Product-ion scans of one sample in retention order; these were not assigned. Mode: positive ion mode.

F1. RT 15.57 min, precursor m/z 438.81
m/z,abundance
89.15,47
133.22,39
173.54,5
177.29,6
239.39,100
240.39,10
421.77,5

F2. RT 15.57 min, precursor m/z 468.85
m/z,abundance
89.15,62
133.22,40
177.29,12
195.32,5
239.39,11
283.46,100
284.46,13
451.81,10
468.85,5

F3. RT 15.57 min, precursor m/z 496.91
m/z,abundance
89.15,53
130.21,5
133.22,44
173.54,11
173.55,4
177.29,14
239.39,5
283.46,100
284.46,12
479.87,6
496.91,6

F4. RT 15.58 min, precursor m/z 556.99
m/z,abundance
89.15,96
133.22,80
134.22,6
173.54,12
177.29,22
283.46,6
327.53,9
371.60,100
372.60,18
539.95,6
540.96,5
556.99,31

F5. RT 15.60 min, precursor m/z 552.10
m/z,abundance
118.96,7
173.54,40
185.04,6
200.44,6
270.77,7
282.56,100
283.56,17
295.60,99
296.59,87
296.61,25
297.59,15
313.63,86
314.64,13
354.54,6
366.62,7
431.03,7
552.10,49
552.18,25

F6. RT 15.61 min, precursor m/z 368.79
m/z,abundance
101.16,5
113.71,3
142.66,3
168.74,2
173.54,23
173.55,9
219.10,3
236.35,2
324.65,3
327.67,6
351.84,2
368.75,9
368.79,100

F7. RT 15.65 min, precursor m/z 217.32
m/z,abundance
66.81,6
78.09,5
81.03,15
113.49,5
120.85,6
125.10,6
141.17,6
146.84,6
146.85,9
146.85,4
146.86,6
166.41,5
173.54,11
217.32,100

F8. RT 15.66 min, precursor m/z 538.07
m/z,abundance
281.57,30
282.56,85
282.58,33
283.56,100
284.57,12
299.60,30
300.61,36
301.61,5

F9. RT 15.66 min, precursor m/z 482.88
m/z,abundance
89.15,53
133.22,45
177.29,14
283.46,100
284.46,12
465.84,7
482.88,6

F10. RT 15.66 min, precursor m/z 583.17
m/z,abundance
173.55,5
281.57,42
282.56,100
283.56,17
299.60,43
300.61,9
538.07,84
539.07,52

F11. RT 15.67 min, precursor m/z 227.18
m/z,abundance
55.45,6
71.33,6
91.07,100
100.21,6
108.84,5
118.10,12
133.02,6
133.19,6
141.14,7
146.84,6
146.85,10
146.86,7
163.13,8
173.54,10
173.55,6
186.37,6
187.84,6
227.40,11

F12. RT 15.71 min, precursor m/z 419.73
m/z,abundance
71.16,75
85.19,43
85.62,6
86.19,6
86.35,6
106.54,6
111.11,6
149.17,100
151.35,6
171.31,11
173.54,33
201.31,6
256.56,6
316.74,6
318.84,6
321.19,6
344.43,6
402.62,10

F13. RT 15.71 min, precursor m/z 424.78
m/z,abundance
89.15,48
130.21,5
133.22,39
177.29,6
195.32,9
239.39,100
240.39,8
407.74,8

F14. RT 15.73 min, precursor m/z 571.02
m/z,abundance
87.13,5
89.15,100
133.22,86
134.22,7
173.54,11
177.29,30
221.36,6
283.46,6
283.56,4
327.52,4
371.60,100
372.60,22
553.98,4
571.02,32

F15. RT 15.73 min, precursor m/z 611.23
m/z,abundance
114.19,8
173.55,23
239.33,11
281.57,32
282.56,83
283.56,15
299.36,9
299.60,29
309.63,25
310.62,73
311.62,22
327.66,28
328.67,11
355.42,18
356.42,25
538.07,8
566.13,100
567.13,48

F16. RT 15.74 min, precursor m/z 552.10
m/z,abundance
173.54,18
282.56,93
283.56,18
295.60,100
296.59,76
296.61,28
297.59,19
313.63,67
314.64,16
507.03,5
533.14,4
552.10,60
552.18,15

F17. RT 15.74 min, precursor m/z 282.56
m/z,abundance
59.45,6
63.52,5
68.88,6
89.15,19
102.01,6
130.12,13
133.22,7
139.86,6
146.84,7
146.85,7
150.59,6
173.54,13
187.60,6
208.50,6
232.14,6
242.28,6
277.57,6
282.56,100

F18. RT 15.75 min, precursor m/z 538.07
m/z,abundance
281.57,39
282.56,100
283.56,20
299.60,44
300.61,11
538.07,43

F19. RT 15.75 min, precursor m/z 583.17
m/z,abundance
173.54,5
173.55,7
281.57,41
282.56,100
283.56,21
299.60,47
300.61,12
538.07,79
539.07,43

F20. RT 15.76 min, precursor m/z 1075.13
m/z,abundance
146.86,4
173.54,6
281.57,42
282.56,100
283.56,31
299.60,41
300.61,14
355.42,7
538.07,69
539.07,59

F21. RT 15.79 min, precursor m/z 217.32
m/z,abundance
81.03,14
86.31,4
94.56,4
123.80,4
146.84,6
146.85,5
153.07,4
165.31,4
173.54,7
181.41,4
199.39,4
217.32,100

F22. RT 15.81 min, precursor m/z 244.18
m/z,abundance
61.18,6
61.20,6
72.32,6
72.88,8
81.80,7
86.15,9
91.07,6
100.17,7
108.07,29
120.18,7
145.87,7
166.37,7
170.95,6
173.54,100
173.55,28
216.88,7
226.44,26
244.47,14

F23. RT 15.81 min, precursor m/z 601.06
m/z,abundance
89.15,21
133.22,18
173.54,7
177.29,5
415.67,15
560.07,100
561.08,53
601.06,7

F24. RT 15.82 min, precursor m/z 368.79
m/z,abundance
64.09,2
64.14,2
87.13,2
90.29,2
91.07,3
91.22,2
95.21,2
101.16,3
115.02,2
120.55,2
138.85,2
173.54,18
190.73,2
216.76,2
246.32,2
307.43,2
368.76,4
368.79,100

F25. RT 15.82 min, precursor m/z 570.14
m/z,abundance
89.15,68
133.22,68
177.29,24
281.57,9
282.56,19
282.58,11
283.46,5
283.56,26
299.60,11
300.61,11
327.53,6
371.60,100
539.07,29
540.08,11
553.98,7

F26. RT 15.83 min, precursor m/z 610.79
m/z,abundance
91.15,15
149.19,10
167.22,7
221.30,17
239.33,22
281.33,8
282.56,15
285.29,30
299.36,23
299.60,8
309.63,7
310.62,13
355.42,100
356.42,29
415.45,7
419.41,9
566.13,24
610.79,16

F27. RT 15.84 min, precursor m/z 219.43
m/z,abundance
57.13,4
65.26,3
69.59,3
73.31,3
83.03,12
85.06,3
88.16,7
111.33,3
132.33,3
141.64,4
171.61,3
173.54,11
173.54,43
176.45,3
197.06,3
201.40,8
219.39,4
219.43,100

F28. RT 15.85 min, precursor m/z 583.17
m/z,abundance
281.57,37
282.56,100
283.56,20
299.60,40
300.61,9
538.07,66
539.07,38

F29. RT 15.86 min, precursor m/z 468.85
m/z,abundance
89.15,70
130.22,5
133.22,53
173.54,7
177.29,17
239.39,11
283.46,100
284.46,11
451.81,7
468.85,5

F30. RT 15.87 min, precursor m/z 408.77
m/z,abundance
89.15,47
107.18,5
133.22,26
151.25,4
173.54,5
177.29,5
195.32,100
196.32,7
197.39,7
391.73,5

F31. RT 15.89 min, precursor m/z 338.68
m/z,abundance
69.14,33
71.16,27
81.15,22
83.17,43
93.16,10
95.18,25
97.20,25
109.21,18
111.19,11
111.23,19
121.22,14
135.25,16
173.54,14
173.55,37
226.21,5
303.60,24
321.63,34
338.68,100

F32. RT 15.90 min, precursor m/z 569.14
m/z,abundance
281.57,39
282.56,100
283.56,15
299.60,38
300.61,12
538.07,84
539.07,45
569.14,4

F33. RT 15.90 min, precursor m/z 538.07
m/z,abundance
89.15,13
133.22,12
281.57,17
282.56,43
282.58,33
283.56,100
283.58,20
284.57,62
285.57,5
299.60,16
300.61,33
301.61,24
327.53,22

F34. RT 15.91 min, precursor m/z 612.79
m/z,abundance
91.15,25
221.30,16
239.33,15
241.33,12
285.29,25
286.29,14
287.29,17
299.36,11
301.36,15
355.42,59
356.42,51
357.42,100
358.42,21
375.45,10
421.41,11
568.13,10
579.70,8
612.79,43

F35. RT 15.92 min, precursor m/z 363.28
m/z,abundance
89.15,34
91.07,100
107.58,6
108.18,5
115.11,5
116.64,6
133.22,12
151.25,12
159.12,40
173.54,30
173.55,11
185.01,5
195.32,20
200.42,5
215.03,6
227.18,15
249.73,5
287.56,6

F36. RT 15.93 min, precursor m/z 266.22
m/z,abundance
61.10,5
63.04,58
71.03,4
78.27,4
83.17,4
91.07,17
94.24,4
100.21,10
117.99,4
130.12,100
143.74,4
153.03,4
173.54,31
198.17,8
210.39,16
225.42,60
266.51,9

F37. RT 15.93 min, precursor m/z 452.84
m/z,abundance
72.39,5
89.15,60
133.22,44
134.22,8
136.59,6
173.54,18
177.29,6
184.15,5
239.39,100
240.39,47
262.07,6
281.35,5
283.46,7
311.57,5
345.40,5
371.34,6
377.52,6
437.78,7

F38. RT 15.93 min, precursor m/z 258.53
m/z,abundance
57.13,7
58.12,49
62.12,8
62.15,4
62.78,5
67.27,4
81.03,53
91.07,11
98.60,5
142.34,4
146.85,6
147.77,5
173.54,8
222.57,4
258.53,100

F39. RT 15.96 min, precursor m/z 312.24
m/z,abundance
73.10,48
90.33,41
91.07,52
94.64,37
108.07,100
113.22,36
115.00,36
118.48,40
135.18,47
146.83,38
146.84,58
146.85,64
146.86,49
148.14,40
155.30,39
173.54,89
271.55,37
312.64,82

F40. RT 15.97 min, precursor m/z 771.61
m/z,abundance
91.07,12
146.82,10
146.85,12
147.26,11
158.38,11
173.52,11
173.54,51
175.44,11
180.76,12
206.04,14
221.07,11
227.18,100
232.12,13
363.29,13
431.34,21
454.04,14
472.61,13
745.46,13

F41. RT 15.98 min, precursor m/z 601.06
m/z,abundance
89.15,13
133.22,12
173.54,13
415.67,6
416.67,8
560.07,4
561.08,100
562.08,27

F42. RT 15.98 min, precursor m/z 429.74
m/z,abundance
87.65,3
98.59,3
99.30,4
108.55,3
146.84,4
146.85,4
147.69,4
173.54,5
188.49,4
214.61,3
234.59,3
244.48,4
265.40,3
287.39,3
294.77,3
310.59,4
311.60,26
429.74,100

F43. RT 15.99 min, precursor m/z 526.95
m/z,abundance
89.15,72
130.22,7
133.22,76
134.22,4
173.54,8
173.55,5
177.29,15
239.39,5
283.46,5
327.53,100
328.53,23
509.91,6
526.95,15

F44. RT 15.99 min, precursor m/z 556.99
m/z,abundance
81.03,19
87.13,6
89.15,100
91.07,21
133.22,91
134.22,5
159.12,24
173.54,13
173.55,5
177.29,21
217.14,45
227.18,41
327.53,9
353.25,13
371.60,90
372.60,23
539.95,7
556.99,25

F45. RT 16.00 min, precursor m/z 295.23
m/z,abundance
65.04,9
75.65,5
86.89,4
89.62,4
91.07,100
159.12,41
166.60,4
173.54,33

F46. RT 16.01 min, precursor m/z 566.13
m/z,abundance
281.57,34
282.56,100
283.56,23
299.60,35
300.61,8
309.63,33
310.62,100
311.62,24
327.66,34
328.67,9
566.13,66

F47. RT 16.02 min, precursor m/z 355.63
m/z,abundance
68.31,6
72.42,5
80.51,6
83.03,15
91.07,11
94.53,5
106.43,5
120.74,7
128.58,5
173.54,28
173.55,40
184.79,6
195.69,6
220.29,6
227.93,6
303.31,6
355.60,9
355.63,100

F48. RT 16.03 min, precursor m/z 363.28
m/z,abundance
89.15,15
91.07,100
133.22,8
159.12,49
173.54,10
195.32,13
227.18,24

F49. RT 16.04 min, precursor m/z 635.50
m/z,abundance
91.07,29
159.12,40
173.54,15
227.18,100
295.23,9
363.29,27
431.34,8

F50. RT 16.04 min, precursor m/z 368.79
m/z,abundance
61.84,1
68.56,1
72.64,1
86.97,1
87.48,1
89.15,2
101.16,1
106.55,1
148.26,1
173.54,4
219.01,1
219.78,1
275.96,1
298.57,1
324.65,12
359.55,1
368.79,100

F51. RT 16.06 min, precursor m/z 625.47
m/z,abundance
81.03,22
91.07,35
145.01,6
159.12,32
173.54,18
199.70,5
217.14,77
227.18,100
281.57,6
282.56,15
299.60,10
300.61,6
310.62,7
353.25,29
363.29,7
421.30,18
538.07,6
539.07,14

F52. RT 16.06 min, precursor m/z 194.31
m/z,abundance
58.12,22
107.16,12
135.18,100
135.18,4
173.54,9
194.31,99

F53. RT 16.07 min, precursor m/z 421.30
m/z,abundance
81.03,94
89.15,10
91.07,94
133.22,4
159.12,54
173.54,5
173.55,22
205.28,4
217.14,100
227.18,73
239.39,7

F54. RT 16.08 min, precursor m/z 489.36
m/z,abundance
73.54,4
81.03,57
91.07,75
108.07,7
159.12,53
173.54,22
178.07,5
217.14,100
227.18,89
228.18,5
295.23,6
353.25,10

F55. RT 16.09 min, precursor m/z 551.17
m/z,abundance
151.77,2
171.31,12
173.54,10
190.39,2
196.48,2
219.14,3
222.44,2
278.54,2
281.57,4
282.56,51
295.60,47
296.55,3
296.59,43
299.60,8
313.63,40
357.50,4
551.18,100

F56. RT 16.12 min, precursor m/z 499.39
m/z,abundance
91.07,62
159.12,56
173.54,9
227.18,100
295.23,6

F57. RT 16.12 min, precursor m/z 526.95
m/z,abundance
89.15,79
90.15,4
133.22,74
134.22,6
177.29,21
239.39,5
283.46,5
327.53,100
328.53,22
509.91,5
526.95,14

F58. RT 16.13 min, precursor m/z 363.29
m/z,abundance
89.15,7
91.07,100
133.22,4
159.12,55
173.54,4
195.32,6
227.18,25

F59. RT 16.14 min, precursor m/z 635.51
m/z,abundance
91.07,26
159.12,35
173.54,7
227.18,100
295.23,7
363.29,21
431.34,11

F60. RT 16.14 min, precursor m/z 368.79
m/z,abundance
86.18,1
101.16,1
173.54,11
173.55,3
324.65,29
368.79,100

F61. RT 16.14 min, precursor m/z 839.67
m/z,abundance
91.07,14
146.85,9
146.86,10
159.12,24
173.54,14
190.99,9
192.87,8
227.18,100
233.24,8
249.09,8
301.55,7
309.59,11
331.80,9
363.29,37
431.34,38
432.34,11
509.86,10
512.18,9

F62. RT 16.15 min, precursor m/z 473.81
m/z,abundance
89.78,4
102.00,4
132.79,4
146.85,4
146.85,4
156.39,4
163.23,4
173.54,14
175.50,4
224.51,4
251.55,4
284.04,4
288.55,4
304.88,4
352.13,4
467.75,4
473.78,9
473.81,100

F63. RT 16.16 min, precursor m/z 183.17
m/z,abundance
59.99,22
73.01,5
114.08,21
119.09,49
132.10,8
142.12,100
155.14,26
173.54,59
176.73,4
183.17,5
183.19,7

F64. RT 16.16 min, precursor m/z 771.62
m/z,abundance
91.07,11
159.12,25
173.55,14
227.18,100
228.18,7
295.23,5
363.29,33
431.34,28

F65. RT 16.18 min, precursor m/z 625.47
m/z,abundance
81.03,25
91.07,40
159.12,39
173.54,11
173.55,5
217.14,81
227.18,100
228.18,5
282.56,11
295.23,5
299.60,7
310.62,4
353.25,38
363.29,6
421.30,23
538.07,5
539.07,5

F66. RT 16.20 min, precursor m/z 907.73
m/z,abundance
103.81,5
111.94,5
126.55,6
137.06,6
148.12,6
159.12,26
173.54,54
185.50,6
194.92,7
227.18,100
228.18,12
253.34,8
355.42,10
363.29,21
431.34,28
463.80,8
499.39,9
795.65,8

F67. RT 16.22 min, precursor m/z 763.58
m/z,abundance
91.07,8
101.17,16
148.82,7
159.12,16
173.54,100
186.29,8
219.14,31
227.18,64
228.15,7
263.16,8
284.87,7
308.74,8
355.25,21
423.30,16
428.95,8
443.72,7
448.61,9
672.90,8

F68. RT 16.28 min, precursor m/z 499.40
m/z,abundance
91.07,54
159.12,52
227.18,100
228.18,5
363.29,7

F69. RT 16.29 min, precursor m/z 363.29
m/z,abundance
89.15,5
91.07,100
159.12,54
227.18,26

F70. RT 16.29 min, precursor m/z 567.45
m/z,abundance
91.07,31
159.12,43
227.18,100
228.18,5
282.56,4
283.56,4
295.23,6
363.29,19
431.34,4

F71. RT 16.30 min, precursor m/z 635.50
m/z,abundance
91.07,26
159.12,40
173.54,4
227.18,100
295.23,6
363.29,25
431.34,11

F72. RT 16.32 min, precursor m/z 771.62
m/z,abundance
91.07,12
159.12,27
173.54,6
173.55,14
227.18,100
228.18,5
295.23,9
363.29,33
431.34,30
499.40,7

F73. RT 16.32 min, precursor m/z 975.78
m/z,abundance
159.12,29
173.13,10
173.52,10
173.53,21
173.54,100
173.55,20
227.18,98
295.23,11
335.12,10
363.29,37
364.29,10
425.56,9
431.34,35
432.34,14
567.45,16
594.78,11
702.50,10
932.06,11

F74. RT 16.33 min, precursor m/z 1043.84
m/z,abundance
159.12,8
173.54,100
192.31,5
203.19,6
219.71,6
227.18,52
228.18,8
228.71,6
247.83,6
250.08,6
280.58,6
286.44,7
346.15,6
363.29,10
431.34,12
567.45,10
828.90,7
942.15,7

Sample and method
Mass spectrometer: Orbitrap ID-X
Study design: Interlaboratory comparison of LC-MS analysis of marine dissolved organic matter and algal extracts. Samples include algal extracts (A), a mixture (M), and dilutions/mixtures thereof, with blanks and QC mixes measured in triplicate in positive mode.
Preparation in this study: Solid-phase extraction (PPL) of marine DOM and algal extracts; LC-MS/MS on Orbitrap ID-X, positive mode, data-dependent MS2.
Method: Orbitrap ID-X, positive mode, MS2
Run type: pooled QC
Study: DOM Interlab-LCMS 2021 - lab13
Keywords: DOM, Interlab study
